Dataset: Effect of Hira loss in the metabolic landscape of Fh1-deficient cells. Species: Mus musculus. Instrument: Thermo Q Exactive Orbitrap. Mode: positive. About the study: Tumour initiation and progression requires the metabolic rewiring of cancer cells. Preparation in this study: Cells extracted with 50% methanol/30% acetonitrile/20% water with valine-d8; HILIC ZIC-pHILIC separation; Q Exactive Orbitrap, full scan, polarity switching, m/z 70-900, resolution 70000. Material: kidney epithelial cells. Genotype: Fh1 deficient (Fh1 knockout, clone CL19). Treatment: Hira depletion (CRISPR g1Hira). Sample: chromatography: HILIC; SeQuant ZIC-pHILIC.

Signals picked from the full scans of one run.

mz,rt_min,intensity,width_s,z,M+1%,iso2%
193.095,5.56,2.8e5,13,-,-,-
126.091,5.56,2.4e5,9,-,-,-
392.191,5.56,2.3e5,12,-,-,-
118.095,5.56,2.3e5,14,-,-,-
786.598,5.56,2.2e5,21,-,-,-
118.082,5.58,1.7e6,14,-,-,-
228.123,5.58,1.3e6,27,1,15,-
501.299,5.58,1.1e6,24,-,-,-
380.173,5.58,9.5e5,35,-,-,-
270.148,5.58,8.7e5,20,-,-,-
96.081,5.58,6.1e5,20,-,-,-
732.552,5.58,3.8e5,16,1,67,-
357.220,5.58,3.5e5,12,-,-,-
615.261,5.58,2.7e5,15,-,-,-
358.205,5.58,2.7e5,6,-,-,-
118.096,5.58,2.6e5,9,-,-,-
447.248,5.58,2.3e5,9,-,-,-
444.086,5.60,1.0e6,26,-,-,-
446.083,5.60,8.2e5,28,1,13,-
421.199,5.60,4.6e5,20,1,18,-
318.154,5.60,3.4e5,20,-,-,-
339.620,5.60,3.3e5,5,-,-,-
505.274,5.60,2.7e5,7,-,-,-
461.228,5.60,2.6e5,9,-,-,-
210.113,5.60,2.5e5,16,-,-,-
406.189,5.60,2.3e5,20,-,-,-
130.086,5.62,1.8e6,19,1,5,-
329.173,5.62,1.6e6,30,-,-,-
119.083,5.62,1.0e6,19,-,-,-
438.179,5.62,6.5e5,22,-,-,-
79.125,5.62,5.2e5,15,-,-,-
127.133,5.62,4.0e5,19,-,-,-
80.049,5.62,3.5e5,16,-,-,-
144.102,5.62,2.8e5,17,-,-,-
82.053,5.64,9.6e5,201,-,-,-
396.168,5.64,8.9e5,28,1,13,-
262.143,5.64,5.2e5,31,-,-,-
452.136,5.64,4.4e5,22,-,-,-
89.071,5.64,2.6e5,16,-,-,-
240.170,5.64,2.4e5,8,-,-,-
